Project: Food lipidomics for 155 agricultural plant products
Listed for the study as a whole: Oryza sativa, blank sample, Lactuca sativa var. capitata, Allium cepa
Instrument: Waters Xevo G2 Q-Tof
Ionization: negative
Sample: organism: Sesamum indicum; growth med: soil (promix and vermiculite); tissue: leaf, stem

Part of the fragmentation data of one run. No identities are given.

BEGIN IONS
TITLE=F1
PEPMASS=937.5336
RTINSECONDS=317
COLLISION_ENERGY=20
483.2076 1
484.2036 1
526.1864 16
527.1909 6
528.1890 2
537.2149 1
538.2172 1
539.1974 2
540.1996 7
541.2087 29
542.2126 14
543.2106 5
582.2054 1
595.2220 1
612.2243 5
613.2253 7
614.2306 2
615.2334 1
891.5288 7
892.5297 7
893.5287 3
937.5312 100
END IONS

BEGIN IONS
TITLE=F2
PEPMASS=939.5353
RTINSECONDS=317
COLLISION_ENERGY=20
467.1774 2
484.2037 2
526.1870 15
527.1909 13
528.1903 7
538.2188 2
539.2032 3
540.2026 7
541.2117 27
542.2111 28
543.2095 18
544.2086 4
612.2201 4
613.2261 6
614.2307 7
615.2330 3
891.5253 3
892.5310 10
893.5317 7
894.5287 4
937.5312 54
939.5347 100
END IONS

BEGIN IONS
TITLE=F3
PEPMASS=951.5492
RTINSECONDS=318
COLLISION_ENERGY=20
412.4729 4
483.1992 9
495.2098 3
526.1746 20
527.2006 13
539.1831 17
540.2073 11
541.1793 7
541.2171 28
542.2169 10
555.1815 3
556.1920 5
612.2457 4
613.2474 4
614.2356 4
682.4145 3
711.2392 3
891.4630 12
891.5574 10
892.5273 4
893.7518 4
951.5498 100
END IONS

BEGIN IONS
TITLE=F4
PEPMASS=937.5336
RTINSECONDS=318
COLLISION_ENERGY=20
483.2057 1
509.1858 1
526.1863 12
527.1894 6
528.1879 2
536.2125 1
537.2151 1
539.1973 2
540.2032 6
541.2113 31
542.2108 13
543.2113 4
580.1920 1
612.2264 5
613.2358 6
614.2363 3
615.2308 1
891.5305 7
892.5362 6
893.5338 4
894.5425 1
937.5356 100
END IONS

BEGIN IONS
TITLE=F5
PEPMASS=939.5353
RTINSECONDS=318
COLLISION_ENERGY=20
526.1808 13
527.1935 9
528.1874 5
529.1865 2
536.1996 2
539.2053 2
540.2017 7
541.2090 28
542.2130 28
543.2143 17
544.2169 3
556.1973 1
612.2204 4
613.2287 8
614.2291 6
615.2366 2
891.5221 4
892.5300 10
893.5298 7
894.5185 3
937.5355 51
939.5377 100
END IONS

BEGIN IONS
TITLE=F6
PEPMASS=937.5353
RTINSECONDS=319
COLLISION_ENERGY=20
483.1999 1
526.1884 14
527.1898 5
528.1871 3
536.2153 1
537.2209 1
538.2133 1
539.2067 2
540.1980 9
541.2105 32
542.2134 14
542.3262 1
543.2114 5
595.2281 1
612.2284 6
613.2259 4
614.2254 4
891.5322 8
892.5342 7
893.5245 4
894.5336 1
937.5355 100
END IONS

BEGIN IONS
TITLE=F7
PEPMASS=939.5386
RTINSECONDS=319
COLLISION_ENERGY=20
526.1832 12
527.1915 12
528.1873 7
537.2123 1
538.1982 3
539.2156 2
540.1997 7
541.2123 27
542.2147 29
543.2148 17
544.2136 4
612.2214 4
613.2263 7
614.2297 4
615.2328 3
616.2132 2
891.5265 3
892.5390 11
893.5265 10
894.5302 2
937.5349 49
939.5369 100
END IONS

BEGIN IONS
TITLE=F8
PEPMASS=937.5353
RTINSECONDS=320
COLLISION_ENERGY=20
467.1631 1
509.1910 1
526.1881 11
527.1898 8
528.1767 3
528.2007 1
536.1936 2
537.2311 1
539.1913 1
540.2039 7
541.2086 31
542.2115 14
543.2170 5
580.1825 2
612.2249 4
613.2283 4
613.2594 1
614.2319 3
891.5342 9
892.5351 5
893.5294 3
937.5342 100
END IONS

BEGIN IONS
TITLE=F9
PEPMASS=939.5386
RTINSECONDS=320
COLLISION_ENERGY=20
509.1922 3
526.1861 12
527.1862 11
528.1834 5
539.1934 2
540.1970 4
540.2388 1
541.2156 28
542.2115 33
543.2102 18
544.2039 2
544.2393 2
564.1996 2
612.2193 2
613.2219 7
614.2297 6
615.2396 2
891.5316 3
892.5245 14
893.5439 10
937.5327 52
939.5365 100
END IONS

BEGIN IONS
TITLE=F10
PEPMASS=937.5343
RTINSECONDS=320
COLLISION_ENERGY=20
468.1747 1
526.1815 14
527.1882 5
528.1938 3
536.2076 2
536.2413 1
537.2357 2
539.1927 2
540.2073 4
541.2101 33
542.2126 13
542.4431 2
543.2141 4
544.2251 1
612.2230 5
613.2375 4
614.2277 3
891.5267 7
892.5237 8
893.5167 7
894.5479 1
937.5333 100
END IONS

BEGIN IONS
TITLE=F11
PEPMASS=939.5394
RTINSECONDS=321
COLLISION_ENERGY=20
483.2057 2
526.1803 7
527.1863 9
528.1873 4
529.1714 3
540.1958 6
541.2071 23
542.2053 29
543.1868 4
543.2179 12
544.1895 4
544.2265 2
612.2173 4
613.2250 9
891.5439 3
892.5372 16
893.4946 3
893.5463 7
894.5079 4
937.5346 43
937.6204 2
939.5345 100
END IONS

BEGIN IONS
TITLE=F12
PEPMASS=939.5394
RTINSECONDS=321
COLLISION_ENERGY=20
526.2015 11
527.1750 4
527.2131 4
529.1849 5
537.2062 2
538.2292 4
540.1987 5
541.2001 32
542.2122 32
543.2090 22
544.2130 4
557.1954 3
612.2167 3
614.2277 5
649.1433 2
892.5267 13
893.5078 4
893.5693 2
894.5535 3
937.5425 48
937.7735 7
939.5366 100
END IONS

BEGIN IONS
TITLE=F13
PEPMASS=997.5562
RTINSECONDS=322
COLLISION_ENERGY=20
154.9207 1
512.1630 3
513.1782 1
569.1929 2
572.1925 5
573.2039 1
574.1736 1
574.9109 2
585.2031 21
585.3496 2
586.2013 8
587.2009 3
628.2179 1
673.2640 1
864.4968 7
865.5125 6
866.5159 1
909.4991 1
910.5004 1
951.5563 2
954.5660 1
997.5579 100
END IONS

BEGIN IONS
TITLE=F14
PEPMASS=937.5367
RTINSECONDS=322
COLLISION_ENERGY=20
129.8341 2
174.8172 3
469.2056 3
510.1896 2
526.1851 22
527.1894 7
528.1792 3
528.2188 3
540.2142 7
541.2105 26
542.2219 15
543.1764 2
612.2302 6
613.2424 12
614.2354 4
655.6123 2
891.3144 3
891.5333 11
892.5416 5
893.5355 2
893.6019 8
937.5364 100
END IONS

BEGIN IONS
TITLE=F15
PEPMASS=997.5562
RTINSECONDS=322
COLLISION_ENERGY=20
512.1572 2
513.1722 2
556.2126 1
572.1904 4
573.1981 1
575.3901 1
584.1912 1
585.2012 18
586.1957 12
587.2038 3
600.2154 1
601.2243 2
672.5222 1
673.2450 4
673.3884 1
674.2226 1
674.2628 1
675.2434 1
864.5025 7
865.5062 6
866.5193 3
997.5551 100
END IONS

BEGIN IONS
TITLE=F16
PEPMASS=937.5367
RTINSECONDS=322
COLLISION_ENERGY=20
484.2298 1
497.2211 2
510.2030 1
511.1646 2
526.1860 10
527.2018 6
539.1977 4
540.2119 6
541.2108 38
542.1851 12
543.2057 6
543.2581 1
580.2141 1
596.2337 2
612.2365 8
613.2365 6
614.2460 1
641.3649 1
891.5354 4
892.5491 5
893.5375 5
937.5346 100
END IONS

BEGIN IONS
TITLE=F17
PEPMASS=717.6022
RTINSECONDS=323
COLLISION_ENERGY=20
617.1805 100
680.6271 62
END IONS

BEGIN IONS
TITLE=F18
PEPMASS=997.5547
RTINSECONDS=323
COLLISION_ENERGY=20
512.1747 2
555.0626 1
555.1976 1
565.1495 1
572.1826 5
572.2173 1
573.1905 3
585.2006 18
586.1987 10
587.2083 5
601.2264 1
602.2272 1
629.2380 2
672.2258 2
673.2487 4
673.3328 2
864.5103 9
865.5050 7
866.5258 3
951.5968 1
952.5198 1
997.5579 100
END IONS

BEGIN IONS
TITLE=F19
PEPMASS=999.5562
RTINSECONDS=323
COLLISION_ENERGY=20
410.1265 2
512.1899 3
556.1809 1
572.1829 1
573.1974 5
585.2056 11
586.2050 22
587.2066 8
588.1984 5
601.2409 2
672.2341 2
673.2524 3
674.2604 4
675.2516 2
864.4904 3
865.5054 9
866.5036 6
910.5059 2
955.5546 2
997.4704 4
997.5586 32
999.5593 100
END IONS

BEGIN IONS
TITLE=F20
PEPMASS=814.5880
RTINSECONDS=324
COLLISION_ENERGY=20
279.2392 54
743.5572 100
END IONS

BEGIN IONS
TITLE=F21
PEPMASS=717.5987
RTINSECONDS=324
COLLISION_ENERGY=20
281.2541 100
381.3336 49
END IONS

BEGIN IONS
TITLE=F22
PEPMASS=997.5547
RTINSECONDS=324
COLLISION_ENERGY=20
481.2047 1
512.1830 2
513.1861 2
555.1929 1
572.1837 4
573.1938 2
574.1744 1
585.2021 19
586.2062 9
587.2013 4
601.2035 1
601.2458 1
673.2643 2
674.2644 2
864.4996 8
865.5026 6
866.5004 4
909.5082 2
910.4907 1
951.5610 1
952.5706 1
997.5568 100
END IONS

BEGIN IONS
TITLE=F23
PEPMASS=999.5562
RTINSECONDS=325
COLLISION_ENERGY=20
512.1761 2
513.1817 2
572.1927 4
573.1981 2
585.1986 16
586.2056 18
586.3602 2
587.1984 9
588.2120 2
601.2296 3
602.2530 4
603.2367 3
672.2386 2
674.2560 2
864.5020 3
865.5077 11
866.5186 10
867.5189 4
881.5825 2
954.5498 4
997.5618 39
999.5607 100
END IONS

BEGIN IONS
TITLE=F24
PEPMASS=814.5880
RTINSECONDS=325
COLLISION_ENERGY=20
160.9511 36
279.2451 27
311.2948 35
327.3160 36
477.3412 100
487.2646 36
712.4682 27
727.5047 41
745.4691 47
780.4981 23
END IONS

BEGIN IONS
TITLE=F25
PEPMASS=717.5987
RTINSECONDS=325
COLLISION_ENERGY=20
176.8477 100
END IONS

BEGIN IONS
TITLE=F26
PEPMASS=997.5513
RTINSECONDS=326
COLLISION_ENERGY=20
497.1713 2
512.1763 1
513.1884 1
554.2028 1
555.1839 2
556.2103 1
572.1964 4
573.2047 4
585.1963 23
585.7881 1
586.2014 12
587.1954 5
601.2355 4
628.2104 1
673.2486 2
674.2637 1
864.5057 9
865.5245 9
866.5464 1
910.5370 1
951.5647 2
997.5578 100
END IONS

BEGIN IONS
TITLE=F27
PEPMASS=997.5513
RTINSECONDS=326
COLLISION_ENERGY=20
497.2209 1
512.1896 2
513.1541 1
554.1780 1
556.2138 1
570.2090 1
572.1940 4
573.1931 1
584.1873 1
585.2055 21
586.2055 9
587.2015 4
673.2593 2
674.2429 1
849.5814 1
864.5082 7
865.5111 6
866.4990 3
868.7025 1
952.5557 2
953.6071 1
997.5565 100
END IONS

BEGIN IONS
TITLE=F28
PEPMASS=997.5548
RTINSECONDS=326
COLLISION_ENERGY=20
149.0108 1
512.1572 1
512.1957 2
513.1646 1
555.1730 2
572.1805 2
572.2125 2
573.1934 2
585.2045 24
586.2045 13
600.2107 2
672.2358 3
863.4979 3
864.5211 8
865.4985 7
866.5070 3
909.5259 3
911.4886 1
929.6166 1
951.5621 2
952.5228 1
997.5591 100
END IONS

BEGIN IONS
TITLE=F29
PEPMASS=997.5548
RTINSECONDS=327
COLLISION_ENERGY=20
454.2305 2
513.1807 2
515.1934 2
537.1796 1
572.2130 2
573.2001 3
574.1942 2
585.1982 12
586.2061 12
587.2028 2
601.2231 3
672.2277 2
674.2578 1
864.5127 3
865.4808 5
866.5084 2
907.5071 1
909.4904 2
910.5062 3
952.5300 2
954.5811 1
997.5531 100
END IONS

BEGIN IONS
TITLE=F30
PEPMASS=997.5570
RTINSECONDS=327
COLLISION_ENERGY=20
262.3239 1
379.9581 5
492.1981 2
497.1873 1
543.1955 3
572.1770 3
573.1913 5
585.1962 23
586.1945 8
587.1980 3
601.2509 1
627.2120 2
628.2172 1
673.2459 4
675.2588 2
681.7264 1
823.4697 2
864.4863 7
865.4887 2
951.5366 2
954.5318 1
997.5580 100
END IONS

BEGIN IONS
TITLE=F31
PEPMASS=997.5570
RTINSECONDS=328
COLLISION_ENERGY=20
487.2147 1
512.1637 1
555.1823 2
558.2037 10
572.1950 6
574.2045 4
584.1744 2
585.1980 21
586.1965 4
601.2426 1
602.2404 1
603.2590 2
612.2830 1
672.2093 2
692.5489 2
864.4844 17
865.5046 5
866.5118 4
909.5145 2
952.5256 2
952.6447 3
997.5568 100
END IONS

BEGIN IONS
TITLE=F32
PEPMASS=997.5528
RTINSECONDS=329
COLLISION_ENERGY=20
139.0038 2
512.1779 2
539.2060 2
556.1183 2
557.0663 2
569.2047 3
572.1881 9
573.1942 4
585.1920 4
586.1975 6
601.2164 2
602.2375 4
602.2791 2
656.2119 2
672.2527 2
865.5280 2
909.4990 2
951.5344 2
952.5655 2
953.5771 2
968.5026 2
997.5482 100
END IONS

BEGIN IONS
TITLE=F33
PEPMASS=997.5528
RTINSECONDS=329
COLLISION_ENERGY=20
482.1545 1
571.1960 1
572.1918 10
574.1975 3
585.1935 1
585.2263 3
586.1791 2
586.3696 2
587.1749 2
587.1978 4
602.2165 2
668.7530 1
672.2215 2
675.2349 1
864.5060 3
865.4986 5
922.0096 1
951.5278 2
969.4836 2
970.5356 1
970.7672 1
997.5574 100
END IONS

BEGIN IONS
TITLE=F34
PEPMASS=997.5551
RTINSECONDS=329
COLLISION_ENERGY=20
513.1710 2
541.2036 2
555.2006 4
572.1942 5
572.2270 2
573.1936 4
574.2042 2
585.1924 12
585.8897 3
586.2059 3
602.2195 2
630.2058 3
672.2332 2
673.2552 7
675.2604 3
864.4952 4
909.5057 2
952.5491 2
952.5988 2
968.5291 2
995.5914 2
997.5546 100
END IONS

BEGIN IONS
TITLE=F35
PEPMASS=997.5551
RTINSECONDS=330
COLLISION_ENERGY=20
441.1991 2
544.2238 2
572.1981 16
574.2053 4
585.1661 4
585.2015 9
586.1845 6
587.1859 6
601.2038 2
601.2529 2
603.1862 2
645.2293 2
673.2598 4
674.2261 2
675.2798 2
864.5210 6
865.4935 3
868.9907 2
910.4818 3
911.6584 2
954.5849 2
997.5507 100
END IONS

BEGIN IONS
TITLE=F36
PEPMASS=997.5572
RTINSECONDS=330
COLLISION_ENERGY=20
572.1995 7
573.2136 3
585.2008 7
585.2287 4
586.1924 4
587.2057 3
588.8297 3
600.2336 1
612.9127 1
672.2606 3
673.2279 2
673.2628 6
674.2374 2
675.2493 1
864.4890 4
865.5006 2
866.5190 1
907.4889 1
951.4647 1
953.5833 2
995.5848 2
997.5546 100
END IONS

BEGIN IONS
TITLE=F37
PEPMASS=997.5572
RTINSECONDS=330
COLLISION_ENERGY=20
500.2010 1
562.8996 1
572.1921 6
573.1925 6
585.1976 6
586.2234 2
587.2061 2
601.2268 3
626.2159 1
626.5532 2
672.2721 1
673.2444 4
674.2414 1
707.0519 1
720.6049 1
864.5165 1
866.5510 1
909.5148 2
950.5674 1
952.5431 1
968.7291 3
997.5594 100
END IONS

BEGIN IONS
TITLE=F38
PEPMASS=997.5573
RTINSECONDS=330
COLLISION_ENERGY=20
225.8861 1
482.1520 1
496.2039 1
556.1761 2
557.4160 3
572.1935 4
573.1757 2
573.2193 2
574.1918 3
585.1962 5
586.2036 3
587.1859 1
601.2323 5
629.2568 1
672.2565 2
673.2427 2
673.2839 1
864.5006 4
864.5447 1
865.4951 5
951.5723 1
997.5573 100
END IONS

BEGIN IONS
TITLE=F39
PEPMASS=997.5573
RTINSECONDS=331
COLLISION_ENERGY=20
498.1573 2
572.1918 10
573.1857 6
573.2457 2
574.1974 3
585.2072 13
586.1968 4
587.1783 3
601.2270 2
602.2184 4
672.2350 1
673.2569 4
863.4645 3
864.5072 3
865.4709 1
865.5365 2
866.5412 2
909.5010 3
924.5208 2
951.5695 2
953.6057 2
997.5583 100
END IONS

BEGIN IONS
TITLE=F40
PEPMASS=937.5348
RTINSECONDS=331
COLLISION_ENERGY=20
162.9465 1
468.1945 1
469.2526 2
526.1967 9
527.1989 5
528.1772 2
528.2059 1
540.1423 1
540.2183 12
540.3593 1
541.2045 41
541.2828 1
542.2154 21
543.2278 3
554.2191 2
563.2139 2
612.2331 6
614.2207 1
891.5424 5
892.5466 11
893.5323 4
937.5355 100
END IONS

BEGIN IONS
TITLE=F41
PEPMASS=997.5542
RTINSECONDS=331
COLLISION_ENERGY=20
100.0034 1
107.0304 2
499.1778 1
499.2390 2
542.2537 2
570.2391 1
572.1918 4
572.2378 2
572.3507 1
573.1948 3
574.2005 1
585.1942 3
585.2281 2
586.1993 1
587.2017 2
601.2227 3
673.2607 3
674.2444 4
864.4866 3
893.6095 1
909.5417 1
997.5519 100
END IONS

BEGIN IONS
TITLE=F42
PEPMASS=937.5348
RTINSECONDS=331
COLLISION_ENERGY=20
526.1856 12
527.1931 6
528.1931 3
535.1964 2
538.2291 1
539.2000 1
540.2035 5
541.2072 33
542.2079 14
543.2060 4
555.2220 1
597.2181 2
612.2214 3
613.2152 1
613.2473 3
614.2234 5
615.2254 2
615.2589 1
891.5435 7
892.5289 5
893.5553 2
937.5341 100
END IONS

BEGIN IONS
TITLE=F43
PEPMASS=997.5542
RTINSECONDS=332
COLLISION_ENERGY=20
107.0242 3
218.9976 1
497.2307 1
556.1194 3
569.2124 2
572.1907 13
573.1946 11
575.2069 2
579.4403 1
585.1994 7
586.1976 5
587.2015 2
599.2129 3
673.2651 5
817.5130 2
864.4936 5
865.4922 1
905.5590 2
909.5287 2
951.5527 3
954.5493 1
997.5543 100
END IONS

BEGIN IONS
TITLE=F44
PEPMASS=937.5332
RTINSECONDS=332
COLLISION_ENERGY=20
481.1946 2
510.2285 3
526.1878 15
527.1943 6
528.1711 1
540.2007 6
541.2159 30
542.2120 14
542.4427 1
542.9083 2
543.2112 8
566.1575 1
612.2314 5
613.2256 5
614.2278 3
617.1728 4
891.5295 6
892.5192 4
892.5674 2
893.5375 2
920.8627 2
937.5330 100
END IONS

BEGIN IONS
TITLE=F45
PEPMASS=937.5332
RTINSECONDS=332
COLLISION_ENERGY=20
483.2257 1
526.1868 11
527.2012 3
528.1686 1
528.1956 2
537.2100 2
539.1932 2
540.2056 8
541.2131 27
541.2482 5
542.2112 16
543.2145 4
555.2227 1
612.2230 5
613.2308 8
613.3580 2
614.2357 3
615.2308 1
891.5251 5
892.5297 4
893.5250 2
937.5333 100
END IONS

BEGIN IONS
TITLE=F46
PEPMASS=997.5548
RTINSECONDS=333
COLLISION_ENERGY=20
107.0254 5
512.1508 2
514.1941 3
514.3204 3
528.1971 5
542.2009 3
571.1807 2
572.1837 3
572.2189 8
573.1835 5
574.1685 2
585.1744 5
585.1992 10
586.2168 7
601.2180 4
660.2350 2
673.2555 6
909.5265 4
909.6116 3
951.5634 2
995.5704 4
997.5599 100
END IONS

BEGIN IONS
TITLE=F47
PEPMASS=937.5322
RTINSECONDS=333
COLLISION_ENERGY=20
526.1886 21
526.3005 2
527.1924 8
528.1920 3
537.1998 1
537.2311 1
538.2114 1
539.2336 1
540.2025 9
541.2092 37
542.2098 13
543.2123 5
554.2136 1
612.2331 6
613.2275 4
614.2344 4
856.3894 1
891.5219 7
892.5343 6
893.5312 3
894.5454 1
937.5333 100
END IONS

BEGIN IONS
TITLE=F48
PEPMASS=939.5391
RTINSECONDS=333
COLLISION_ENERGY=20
526.1889 12
527.1952 10
528.1830 11
529.1918 3
537.2150 2
538.2016 2
540.2045 8
541.2063 30
542.2090 32
543.2110 18
544.2073 6
612.2263 4
613.1693 2
613.2286 4
614.2435 9
615.2401 2
616.2328 2
892.5354 8
893.5435 6
894.5209 3
937.5359 49
939.5343 100
END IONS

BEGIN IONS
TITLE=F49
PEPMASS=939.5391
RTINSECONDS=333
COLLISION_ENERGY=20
213.9564 2
526.1882 10
527.1900 16
528.1876 6
537.2097 2
538.2074 2
540.1962 4
541.2150 34
542.2137 26
543.2165 16
544.2166 4
569.2394 1
612.2267 3
613.2286 9
614.2321 7
615.2184 1
891.5244 4
892.5232 8
893.5357 7
894.5262 2
937.5353 48
939.5361 100
END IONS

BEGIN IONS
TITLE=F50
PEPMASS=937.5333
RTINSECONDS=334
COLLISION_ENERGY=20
286.7646 1
526.1879 13
527.1846 6
528.1764 2
528.3245 1
539.2000 2
540.1961 10
541.2109 31
542.2128 14
543.2111 5
555.2444 2
563.1795 1
595.2292 1
612.2239 4
613.2317 6
614.2310 3
615.2363 1
891.5333 6
892.5361 4
893.5385 4
922.2208 1
937.5356 100
END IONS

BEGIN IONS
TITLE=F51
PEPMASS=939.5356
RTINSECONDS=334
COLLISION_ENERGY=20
481.1812 2
526.1862 11
527.1864 13
527.8975 3
528.1866 10
539.1998 2
540.2045 8
541.2097 25
542.2111 23
543.2072 14
544.1970 3
612.2255 6
613.2131 6
614.2219 10
850.5460 2
863.5327 3
891.5242 4
892.5202 9
893.5316 6
894.5444 4
937.5317 45
939.5384 100
END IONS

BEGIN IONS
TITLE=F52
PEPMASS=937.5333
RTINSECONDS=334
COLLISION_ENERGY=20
526.1852 15
527.1896 4
528.1951 2
536.2186 1
537.2147 2
538.2215 1
539.1904 2
540.2036 5
541.2086 27
542.2144 16
543.2090 4
553.2240 1
555.2267 2
582.1976 1
595.2267 1
612.2236 4
613.2388 5
614.2137 4
891.5336 6
892.5280 4
893.5130 2
937.5316 100
END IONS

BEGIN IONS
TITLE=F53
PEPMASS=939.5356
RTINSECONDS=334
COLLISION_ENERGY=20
467.1753 3
526.1876 12
527.1889 14
528.1867 10
529.1838 3
537.2065 5
540.2003 7
541.2096 33
542.2119 32
543.2107 26
544.2085 4
612.2191 5
613.2260 6
614.2229 6
614.2518 8
615.2194 5
892.4691 4
892.5286 12
893.5199 8
894.5483 5
937.5312 72
939.5389 100
END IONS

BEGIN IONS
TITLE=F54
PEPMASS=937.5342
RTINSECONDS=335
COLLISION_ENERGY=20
508.2215 1
526.1812 14
527.1896 6
528.1839 1
537.2170 1
539.2112 2
540.2009 7
541.2136 30
542.2091 13
543.2090 6
553.2000 1
555.2205 1
585.3440 1
601.2123 1
612.2296 4
613.2315 5
614.2344 2
891.5347 6
892.5289 5
893.5162 2
894.5482 1
937.5309 100
END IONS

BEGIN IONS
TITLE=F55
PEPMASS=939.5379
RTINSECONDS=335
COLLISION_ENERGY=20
468.1726 2
483.2051 2
526.1848 14
527.1945 10
528.1879 8
537.2098 2
540.2010 8
541.2071 28
542.2113 26
543.2125 19
544.1866 2
544.2239 3
612.2146 5
613.2275 7
614.2240 9
615.2402 3
891.5322 4
892.5244 13
893.5298 6
894.5680 2
937.5325 63
939.5333 100
END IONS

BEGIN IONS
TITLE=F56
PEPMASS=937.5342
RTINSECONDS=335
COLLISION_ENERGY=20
510.1573 1
526.1887 17
527.1910 4
528.1916 3
537.2240 3
539.1959 2
540.2023 9
541.2114 34
542.2111 16
542.2855 1
542.5573 1
543.2094 7
595.2267 1
612.2267 5
613.2411 4
614.2115 2
614.2502 1
615.2314 1
891.5353 6
892.5174 9
893.5338 2
937.5352 100
END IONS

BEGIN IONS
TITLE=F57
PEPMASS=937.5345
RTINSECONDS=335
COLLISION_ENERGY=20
483.2079 1
526.1907 14
527.1547 1
527.1929 6
528.1888 2
536.1969 2
537.2234 2
539.1846 1
540.2020 7
541.2112 37
542.2121 15
543.2087 4
555.2175 1
580.2050 1
595.2276 3
612.2314 4
613.2238 4
614.2370 2
891.5079 8
892.5251 5
893.5027 5
937.5330 100
END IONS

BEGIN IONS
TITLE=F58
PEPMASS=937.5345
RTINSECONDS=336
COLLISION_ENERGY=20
468.1764 1
483.1927 1
526.1906 15
527.1921 6
528.1877 2
537.2225 1
539.1944 2
540.2026 7
541.2092 30
542.2143 14
543.2147 5
563.1986 1
612.2086 5
613.2262 4
614.2362 3
615.2389 1
850.6873 1
891.5235 9
892.5250 5
893.5330 2
922.2084 1
937.5348 100
END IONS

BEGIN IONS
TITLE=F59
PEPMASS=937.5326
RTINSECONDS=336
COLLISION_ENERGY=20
468.1825 1
508.2159 1
526.1909 19
527.1888 7
528.1924 3
539.2074 1
540.1993 10
541.2101 38
542.2141 20
543.2064 5
555.2339 2
563.2075 1
582.2091 1
612.2223 4
613.2004 5
613.2293 4
614.2396 1
891.5262 8
892.5302 4
893.5209 5
921.2078 1
937.5347 100
END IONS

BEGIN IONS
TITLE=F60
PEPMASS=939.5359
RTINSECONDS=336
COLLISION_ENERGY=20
466.1982 2
485.2201 2
526.1884 17
527.1839 15
528.1883 4
529.1749 2
538.2339 5
540.1955 5
541.2090 38
542.2106 29
543.2084 18
544.2212 6
555.2148 2
613.2333 6
614.2303 4
615.2324 3
615.3570 3
891.5254 2
892.5256 12
893.5529 7
937.5374 63
939.5396 100
END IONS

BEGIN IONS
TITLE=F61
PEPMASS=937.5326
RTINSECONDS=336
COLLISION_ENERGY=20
462.7422 1
484.2051 1
526.1916 14
527.1840 8
528.1787 2
536.2131 1
537.2203 1
539.2070 1
540.2101 8
541.2078 26
542.2090 13
543.2133 6
556.2327 1
597.2403 1
612.2313 5
613.2311 3
614.2280 1
687.4808 1
891.5262 7
892.5433 4
893.5266 4
937.5349 100
END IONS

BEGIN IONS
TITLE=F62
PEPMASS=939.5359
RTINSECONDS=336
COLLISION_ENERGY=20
322.3233 4
526.1901 20
527.1989 20
528.1856 7
529.1945 4
537.2136 3
540.2040 6
541.2124 50
542.1755 3
542.2167 23
543.1945 5
543.2158 13
544.2064 5
613.2234 10
614.2241 3
616.2518 5
891.5335 5
892.5357 15
893.5385 6
894.5632 5
937.5385 54
939.5375 100
END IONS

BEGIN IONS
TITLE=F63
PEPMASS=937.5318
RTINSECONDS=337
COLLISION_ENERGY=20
421.7890 1
526.1837 16
527.1882 8
528.1866 2
536.1917 1
540.1896 2
540.2175 4
541.2126 42
542.2128 20
543.2189 5
544.2200 1
554.2033 1
612.1819 6
612.2246 6
613.2307 6
614.2268 3
640.5455 1
700.4202 1
891.5316 11
892.5229 5
893.5446 3
937.5387 100
END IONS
